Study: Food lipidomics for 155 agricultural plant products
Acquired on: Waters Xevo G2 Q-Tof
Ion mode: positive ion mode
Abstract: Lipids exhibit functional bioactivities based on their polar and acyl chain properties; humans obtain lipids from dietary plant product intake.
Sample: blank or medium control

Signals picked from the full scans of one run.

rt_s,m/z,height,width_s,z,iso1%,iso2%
796,139.122,2.4e2,2,-,-,-
797,129.103,2.1e2,2,-,-,-
798,103.960,3.3e2,2,-,-,-
799,216.033,2.4e2,2,-,-,-
799,194.126,2.2e2,2,-,-,-
799,196.998,3.3e2,2,-,-,-
799,156.112,2.1e2,1,-,-,-
799,391.288,3.0e2,3,-,-,-
800,207.161,2.9e2,4,-,-,-
800,200.059,2.1e2,6,-,-,-
800,169.133,3.1e2,4,-,-,-
800,182.986,4.5e2,3,-,-,-
801,145.986,4.0e2,3,-,-,-
801,103.961,2.8e2,2,-,-,-
801,197.003,6.3e2,4,-,-,-
801,155.976,4.9e2,3,-,-,-
801,139.125,2.9e2,2,-,-,-
802,103.955,6.6e2,2,-,-,-
803,215.021,2.4e2,2,-,-,-
804,199.004,2.0e2,1,-,-,-
804,170.127,6.1e2,2,-,-,-
804,139.122,2.2e2,2,-,-,-
804,225.143,3.6e2,1,-,-,-
806,149.024,2.1e2,2,-,-,-
806,182.987,5.1e2,2,-,-,-
807,103.954,2.2e2,4,-,-,-
808,129.109,2.0e2,2,-,-,-
810,141.066,3.3e2,2,-,-,-
810,103.957,2.6e2,4,-,-,-
810,169.136,2.0e2,4,-,-,-
811,105.956,2.2e2,1,-,-,-
811,139.124,2.3e2,2,-,-,-
812,170.132,6.4e2,3,-,-,-
812,155.976,3.3e2,5,-,-,-
813,129.102,2.1e2,4,-,-,-
814,217.104,4.9e2,2,-,-,-
814,234.064,3.6e2,2,-,-,-
814,207.160,3.6e2,1,-,-,-
814,182.988,3.5e2,2,-,-,-
814,182.983,5.6e2,2,-,-,-
815,205.068,2.7e2,2,-,-,-
815,137.076,2.0e2,2,-,-,-
815,207.156,3.6e2,1,-,-,-
816,215.028,5.2e2,2,-,-,-
816,155.973,4.4e2,3,-,-,-
816,216.033,2.2e2,3,-,-,-
817,197.002,6.7e2,8,-,-,-
817,198.010,6.4e2,2,-,-,-
817,197.035,6.4e2,1,-,-,-
817,219.112,2.2e2,1,-,-,-
817,182.989,2.3e2,2,-,-,-
818,183.153,2.2e2,2,-,-,-
819,279.097,2.4e2,3,-,-,-
819,199.004,2.0e2,3,-,-,-
819,146.978,6.3e2,3,-,-,-
820,156.140,2.3e2,2,-,-,-
821,155.974,3.4e2,1,-,-,-
821,155.978,3.1e2,6,-,-,-
821,151.125,2.2e2,2,-,-,-
823,129.105,2.4e2,3,-,-,-
823,207.156,2.1e2,2,-,-,-
823,197.001,5.7e2,4,-,-,-
823,146.974,3.4e2,3,-,-,-
824,155.976,3.2e2,3,-,-,-
824,128.109,2.6e2,2,-,-,-
824,217.109,2.0e2,1,-,-,-
825,200.061,2.1e2,2,-,-,-
825,207.158,2.0e2,3,-,-,-
826,105.954,2.2e2,2,-,-,-
826,103.958,2.0e2,3,-,-,-
826,251.179,1.9e2,2,-,-,-
826,129.104,2.8e2,2,-,-,-
826,169.131,3.2e2,1,-,-,-
827,171.144,3.4e2,2,-,-,-
828,171.153,5.5e2,2,-,-,-
828,129.103,2.6e2,3,-,-,-
829,155.973,4.1e2,6,-,-,-
830,197.001,4.5e2,3,-,-,-
830,169.133,2.5e2,2,-,-,-
830,216.030,2.4e2,3,-,-,-
831,234.059,2.3e2,1,-,-,-
831,182.989,5.4e2,2,-,-,-
831,111.093,2.1e2,2,-,-,-
833,155.977,3.5e2,5,-,-,-
833,169.135,2.1e2,5,-,-,-
834,170.131,4.8e2,1,-,-,-
834,139.082,2.0e2,2,-,-,-
835,199.172,2.7e2,2,-,-,-
835,205.067,2.0e2,1,-,-,-
835,196.999,5.1e2,3,-,-,-
835,258.116,2.5e2,2,-,-,-
835,142.125,2.0e2,2,-,-,-
835,129.108,2.2e2,3,-,-,-
836,103.957,3.0e2,2,-,-,-
836,155.974,2.9e2,3,-,-,-
837,149.929,4.3e2,2,-,-,-
837,215.026,2.0e2,3,-,-,-
837,251.189,2.8e2,1,-,-,-
838,207.161,3.2e2,3,-,-,-
839,170.129,5.6e2,4,-,-,-
